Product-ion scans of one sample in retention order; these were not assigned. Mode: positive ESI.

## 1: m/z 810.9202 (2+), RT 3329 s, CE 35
308.218 3
538.203 2
666.005 16
666.901 2
680.075 56
680.921 8
722.652 12
723.385 3
727.479 3
728.262 4
736.555 100
737.403 13
788.085 19
788.854 5
793.185 10
794.005 3
994.388 4
995.550 3
1065.437 7
1066.560 5
1164.534 19
1165.578 10
1221.438 8
1222.563 4

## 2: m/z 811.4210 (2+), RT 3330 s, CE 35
308.221 2
439.059 2
538.359 2
539.250 2
666.357 15
667.112 3
680.263 58
681.039 16
722.853 15
723.768 4
727.751 5
728.510 5
736.795 100
737.570 38
780.095 3
781.184 2
788.477 20
789.364 4
793.546 10
794.315 5
801.905 7
994.549 3
995.470 5
1065.348 4
1066.463 10
1067.471 3
1164.533 9
1165.519 21
1166.508 8
1221.530 3
1222.477 8
1223.605 3
1359.470 2

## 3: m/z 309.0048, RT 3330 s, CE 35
174.971 4
176.037 5
181.050 3
201.992 11
202.974 16
209.123 9
210.153 9
244.007 8
245.070 93
246.153 15
265.939 12
266.951 30
280.152 12
280.987 100

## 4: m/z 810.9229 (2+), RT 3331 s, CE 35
308.227 4
421.266 2
439.307 2
666.063 20
680.129 78
722.639 20
727.325 3
728.016 6
736.381 100
736.983 64
788.089 25
788.925 3
792.773 4
793.555 9
794.495 2
801.366 4
802.105 2
994.434 5
995.510 2
1065.488 11
1066.494 4
1164.521 27
1165.519 13
1166.625 3
1221.460 12
1222.502 5

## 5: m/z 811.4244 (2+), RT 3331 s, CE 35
308.296 4
439.058 2
538.177 2
666.097 8
666.914 6
680.277 50
681.017 15
722.936 16
723.846 3
727.735 5
728.491 4
736.788 100
737.489 43
788.579 23
793.377 7
794.190 9
802.185 4
994.588 3
995.479 4
1065.443 3
1066.538 8
1164.523 11
1165.542 20
1166.537 7
1221.447 2
1222.546 8
1223.524 2
1359.558 3

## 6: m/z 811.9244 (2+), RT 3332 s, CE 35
308.303 3
666.740 12
667.550 4
672.033 2
679.786 7
680.680 47
681.402 7
722.804 5
723.549 12
728.566 4
736.677 26
737.450 100
738.394 2
788.831 20
789.578 6
794.087 9
802.714 5
995.453 3
1065.494 3
1066.447 5
1067.446 7
1164.492 5
1165.509 10
1166.510 13
1222.448 3
1223.529 6

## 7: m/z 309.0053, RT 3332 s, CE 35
174.979 6
176.102 6
181.173 2
202.024 11
203.096 22
209.194 11
210.137 10
244.008 12
245.064 96
246.109 13
265.996 15
266.981 39
280.059 9
281.063 100
282.073 4

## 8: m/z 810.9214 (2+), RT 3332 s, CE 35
308.267 3
666.058 12
679.839 28
680.452 26
722.560 11
723.411 3
727.581 6
728.371 3
736.583 100
737.535 8
779.311 2
788.109 19
793.232 6
793.998 3
994.432 3
995.440 2
1065.451 8
1066.444 4
1164.459 19
1165.480 9
1221.531 6
1222.566 5

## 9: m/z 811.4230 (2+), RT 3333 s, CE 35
308.346 3
421.335 2
665.893 5
666.575 13
680.392 62
681.445 3
723.033 11
728.117 5
728.908 2
736.458 17
737.093 100
788.479 22
793.688 11
794.502 2
801.949 2
994.432 3
995.449 3
1065.329 3
1066.416 8
1067.480 2
1164.419 8
1165.500 22
1166.500 6
1221.510 4
1222.535 9
1223.557 4

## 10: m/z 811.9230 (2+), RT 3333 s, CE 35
666.636 18
667.537 2
671.815 3
679.957 12
680.827 59
681.950 3
723.178 17
724.064 5
727.463 3
728.581 6
736.723 44
737.377 100
738.097 22
788.869 27
789.646 5
793.807 7
794.501 8
802.597 7
995.505 2
996.427 3
1065.452 2
1066.418 4
1067.348 9
1164.508 4
1165.510 15
1166.546 18
1167.525 4
1221.477 3
1222.543 3
1223.516 7

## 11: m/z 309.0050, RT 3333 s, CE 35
174.899 4
176.001 5
181.044 4
201.974 11
202.989 17
209.107 8
210.202 9
239.032 2
244.097 13
245.016 87
246.125 15
265.922 12
266.946 34
280.116 12
280.981 100
282.027 3

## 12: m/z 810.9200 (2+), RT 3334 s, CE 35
308.277 3
665.795 9
666.511 7
679.791 26
680.456 21
722.591 14
727.679 5
736.554 100
737.456 9
788.114 18
789.024 2
793.133 9
794.024 4
801.558 3
994.421 3
1065.444 8
1066.590 4
1164.551 15
1165.562 9
1166.483 2
1221.518 8
1222.489 4

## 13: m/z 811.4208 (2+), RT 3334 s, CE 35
308.285 3
456.336 2
538.375 2
666.246 11
666.907 4
680.360 65
681.454 3
723.174 16
727.884 7
736.752 100
737.463 33
788.476 24
793.310 6
794.010 8
802.055 4
994.365 3
995.591 3
1065.420 5
1066.478 8
1067.465 2
1164.576 9
1165.539 19
1166.567 6
1221.528 4
1222.520 10
1223.572 3

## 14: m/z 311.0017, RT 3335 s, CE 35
177.048 4
177.957 3
202.017 4
203.046 7
203.971 8
205.049 15
209.186 4
210.138 6
211.055 4
212.155 4
245.055 23
246.086 11
247.093 59
248.072 9
267.898 12
268.926 33
282.117 16
282.995 100

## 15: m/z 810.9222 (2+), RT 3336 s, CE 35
308.189 4
439.190 4
456.159 4
538.151 4
665.949 21
666.840 3
671.175 2
679.998 83
680.867 6
681.873 3
722.614 28
723.431 3
727.641 6
728.481 4
736.279 100
736.983 95
780.549 3
788.135 42
793.138 14
793.915 7
801.397 4
994.516 8
995.463 2
1037.473 3
1065.491 12
1066.465 9
1137.570 2
1164.527 33
1165.602 15
1166.602 4
1221.454 12
1222.523 8
1358.557 4
1359.783 2

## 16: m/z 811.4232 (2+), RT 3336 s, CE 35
308.335 3
439.383 2
666.224 11
667.049 3
671.794 2
680.260 52
681.001 16
682.171 2
722.833 14
723.481 5
727.804 4
728.526 5
736.775 100
737.499 33
788.564 25
793.394 12
794.103 7
802.065 5
994.681 4
1065.410 4
1066.486 10
1067.475 2
1164.475 10
1165.538 20
1166.574 7
1221.555 3
1222.521 9
1223.502 3

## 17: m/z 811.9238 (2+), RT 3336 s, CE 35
308.253 3
666.205 8
667.020 10
680.168 24
680.946 49
722.746 5
723.456 15
728.611 9
736.638 30
737.356 100
737.958 27
789.030 29
793.816 5
794.547 11
802.599 6
994.435 3
995.450 4
996.465 3
1065.475 3
1066.477 5
1067.421 6
1164.537 5
1165.570 11
1166.550 18
1167.540 4
1222.577 5
1223.618 9

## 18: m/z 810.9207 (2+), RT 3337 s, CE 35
308.311 3
538.398 2
555.316 2
666.048 12
680.030 47
680.920 6
722.568 12
723.413 2
727.646 5
728.370 3
736.576 100
737.551 8
780.321 3
787.991 18
793.238 4
793.992 3
801.480 3
994.206 3
1065.456 13
1066.494 2
1164.561 16
1165.557 8
1221.477 7
1222.613 5

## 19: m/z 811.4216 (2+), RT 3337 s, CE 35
308.171 2
665.742 3
666.452 10
680.274 47
680.973 15
723.018 17
728.037 6
736.843 100
737.546 28
787.787 4
788.485 22
793.682 9
802.019 4
995.475 3
1065.344 5
1066.399 6
1067.437 3
1164.496 7
1165.538 18
1166.529 6
1221.474 3
1222.462 10
1223.542 3
1359.410 2

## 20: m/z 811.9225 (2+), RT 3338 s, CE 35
308.317 3
666.188 8
666.966 11
680.170 24
680.971 47
682.005 3
722.878 7
723.587 11
728.705 8
736.800 38
737.513 100
788.972 28
794.231 10
802.604 4
995.492 3
996.510 2
1065.407 2
1066.466 5
1067.542 5
1164.511 5
1165.507 11
1166.542 14
1167.574 3
1221.691 3
1222.653 4
1223.529 7
1224.478 2

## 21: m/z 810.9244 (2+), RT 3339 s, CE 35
308.311 2
538.293 2
665.776 10
666.436 9
671.389 3
680.088 57
680.968 4
722.560 13
727.984 8
736.530 100
737.399 10
787.810 14
788.416 10
793.132 8
793.963 3
801.764 5
994.352 5
995.539 4
1065.459 8
1066.477 5
1164.545 20
1165.507 10
1166.531 3
1221.573 11
1222.531 6

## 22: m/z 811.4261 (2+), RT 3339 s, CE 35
456.251 2
666.281 15
667.046 3
680.270 49
680.928 15
722.975 17
727.859 3
728.481 4
736.795 100
737.541 23
788.567 26
793.342 5
794.146 7
802.269 5
994.347 3
995.388 5
1065.549 7
1066.464 8
1164.499 10
1165.514 20
1166.555 6
1221.516 3
1222.532 10
1223.490 2

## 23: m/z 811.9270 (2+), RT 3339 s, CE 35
666.623 12
667.413 4
672.215 3
680.256 25
680.977 40
681.993 2
722.741 5
723.547 11
728.792 7
736.623 34
737.477 100
738.405 5
788.799 22
789.443 6
794.162 9
802.586 4
995.489 3
1065.465 3
1066.462 7
1067.428 8
1164.533 6
1165.522 10
1166.549 14
1167.639 2
1221.704 2
1222.672 4
1223.520 5

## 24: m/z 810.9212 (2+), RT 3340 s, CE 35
308.179 3
456.271 3
538.271 3
555.211 2
665.741 13
666.599 9
671.400 3
679.800 46
680.439 41
722.445 8
723.139 12
727.685 6
736.382 100
737.066 69
780.276 2
788.083 23
789.078 4
793.147 12
793.844 5
794.462 3
801.630 8
994.408 5
995.510 3
1065.482 7
1066.499 5
1067.558 2
1136.372 3
1164.465 25
1165.505 12
1166.784 2
1221.315 7
1222.022 3
1222.683 5
1358.622 3

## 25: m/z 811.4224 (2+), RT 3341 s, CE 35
308.352 2
456.397 2
555.330 2
666.230 17
667.168 6
671.958 4
680.299 66
681.030 16
722.763 10
723.549 6
728.094 6
736.790 100
737.444 36
788.353 19
789.115 6
793.738 10
794.716 4
802.188 9
994.452 2
995.515 4
1065.429 5
1066.445 11
1067.677 2
1164.584 8
1165.555 17
1166.500 7
1221.499 4
1222.469 7
1223.594 4
1359.599 3
1360.656 2

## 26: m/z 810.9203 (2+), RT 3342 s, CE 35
308.223 3
421.295 2
666.018 10
680.056 49
681.089 5
722.694 15
728.166 4
736.617 100
788.064 16
788.939 2
792.683 3
793.484 8
801.516 2
994.393 3
1065.405 7
1066.505 3
1164.506 16
1165.553 7
1221.515 7
1222.566 4

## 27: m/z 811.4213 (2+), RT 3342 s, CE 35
308.216 2
666.228 10
667.027 4
679.767 8
680.492 44
681.410 3
722.799 13
723.551 3
728.022 5
736.937 100
737.912 6
788.317 11
789.014 7
793.726 8
794.602 3
802.135 5
994.532 2
995.477 4
1065.409 4
1066.461 5
1164.479 6
1165.530 16
1166.605 5
1221.648 3
1222.539 6
1223.414 2

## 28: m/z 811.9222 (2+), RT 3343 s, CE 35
308.284 2
665.719 3
666.715 12
667.454 3
679.933 10
680.741 45
681.435 10
722.713 5
723.511 11
728.613 6
736.668 31
737.468 100
738.469 3
788.802 18
789.495 6
793.774 4
794.418 10
802.635 6
994.371 2
995.433 3
996.555 3
1065.440 3
1066.476 5
1067.484 6
1164.480 5
1165.482 11
1166.484 18
1167.654 3
1221.728 3
1222.744 4
1223.571 7
1360.545 2

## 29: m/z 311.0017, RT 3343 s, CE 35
176.071 2
176.989 3
178.062 3
181.141 2
202.068 4
203.121 9
204.037 5
205.075 14
209.086 9
210.102 6
211.051 4
212.167 3
226.088 2
244.196 4
245.057 31
246.104 12
247.034 59
248.155 7
267.928 12
268.988 39
281.914 9
282.976 100

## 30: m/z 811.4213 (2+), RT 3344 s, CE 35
308.314 2
666.247 9
666.897 3
680.365 52
681.505 2
722.270 3
723.058 13
728.091 4
736.934 100
737.884 5
788.435 21
793.607 6
794.405 3
802.106 5
994.391 2
995.381 3
1065.385 3
1066.430 8
1067.503 3
1164.556 8
1165.539 15
1166.533 5
1221.492 3
1222.577 8

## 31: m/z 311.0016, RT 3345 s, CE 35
177.066 2
178.096 3
181.147 3
202.011 4
203.011 9
204.045 7
204.981 15
209.152 5
210.065 6
211.025 4
212.080 2
244.965 30
246.102 7
247.060 54
248.110 10
268.023 16
269.033 36
282.099 12
283.006 100

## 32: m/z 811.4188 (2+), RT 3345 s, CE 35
666.188 9
666.826 4
679.939 16
680.696 36
722.969 12
728.561 2
736.884 100
737.945 4
788.363 14
789.077 8
793.714 9
794.504 2
802.243 4
994.526 2
995.449 3
1066.446 5
1067.512 3
1164.566 6
1165.516 16
1166.526 4
1221.448 3
1222.520 7
1223.596 3

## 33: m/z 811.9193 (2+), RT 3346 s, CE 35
308.259 5
439.062 2
666.206 6
666.963 18
680.384 39
681.044 46
681.863 2
722.634 5
723.408 16
727.786 2
728.638 6
736.917 70
737.560 100
738.541 4
780.636 2
788.841 23
789.603 7
794.161 13
802.364 4
803.082 4
994.367 3
995.483 4
996.575 3
1065.346 4
1066.527 7
1067.496 5
1164.502 8
1165.557 16
1166.525 17
1167.636 3
1221.663 2
1222.692 6
1223.550 10

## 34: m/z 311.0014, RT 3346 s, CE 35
176.066 2
177.013 3
177.985 3
201.992 3
202.967 7
204.002 8
204.986 14
209.169 6
210.181 6
244.078 2
245.096 29
246.065 8
247.061 58
248.059 9
267.894 12
268.927 36
282.033 8
283.013 100

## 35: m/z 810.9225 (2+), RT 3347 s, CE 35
308.257 4
439.189 3
456.334 2
538.309 2
555.304 2
626.370 2
666.052 18
666.893 2
680.074 72
680.945 6
722.646 21
723.565 2
727.587 7
728.516 3
736.371 100
737.006 56
780.412 2
788.041 20
789.028 4
793.323 10
994.399 7
995.543 2
1065.426 13
1066.467 6
1164.467 27
1165.532 15
1166.472 3
1221.509 12
1222.492 5
1358.533 2

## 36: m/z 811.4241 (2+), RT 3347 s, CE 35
666.364 13
679.949 12
680.601 41
723.024 15
728.277 3
736.939 100
737.959 3
788.600 21
793.667 8
794.438 2
801.907 3
1065.398 3
1066.531 5
1164.449 6
1165.506 15
1166.564 5
1221.507 3
1222.532 6
1223.539 2

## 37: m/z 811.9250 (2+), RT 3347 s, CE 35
308.182 3
666.145 5
666.950 15
671.591 2
680.186 28
680.920 51
722.685 4
723.449 13
727.970 4
728.995 2
736.681 37
737.362 100
738.100 21
788.807 21
789.522 5
794.125 13
795.007 3
802.641 7
995.420 3
1065.444 3
1066.482 5
1067.484 7
1164.676 6
1165.611 12
1166.545 16
1167.627 4
1222.527 7
1223.542 9

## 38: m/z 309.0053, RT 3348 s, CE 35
174.907 6
176.043 4
181.103 2
202.011 13
203.100 22
209.068 8
210.126 8
239.076 2
244.035 10
245.019 92
246.062 16
265.981 14
266.950 38
268.105 2
280.016 10
281.025 100
282.097 3

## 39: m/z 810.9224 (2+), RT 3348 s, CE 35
308.264 5
421.298 3
439.038 3
456.195 5
538.229 2
666.053 26
666.966 3
679.774 45
680.503 49
722.607 16
727.709 10
728.563 2
736.326 100
737.048 92
779.602 2
780.586 2
788.042 30
789.015 5
793.270 13
794.147 4
801.729 6
994.450 5
995.339 4
1065.381 12
1066.478 6
1137.680 3
1164.511 23
1165.473 17
1166.550 4
1221.573 13
1222.586 8
1358.441 3

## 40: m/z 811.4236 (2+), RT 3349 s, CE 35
308.200 2
538.188 2
666.260 14
666.960 5
680.203 43
681.015 15
723.007 12
728.140 6
736.756 100
737.457 29
788.352 19
788.978 7
793.692 8
794.481 2
802.122 3
994.498 3
995.487 3
1065.469 4
1066.458 6
1067.508 3
1164.458 8
1165.532 18
1166.440 5
1221.695 4
1222.576 8
1223.523 3

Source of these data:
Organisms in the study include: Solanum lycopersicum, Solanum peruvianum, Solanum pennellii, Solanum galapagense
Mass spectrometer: LTQ-FT (Thermo Fisher Scientific)
Run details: organism: Solanum peruvianum; tissue: fruit; cultivar: LA3858
Data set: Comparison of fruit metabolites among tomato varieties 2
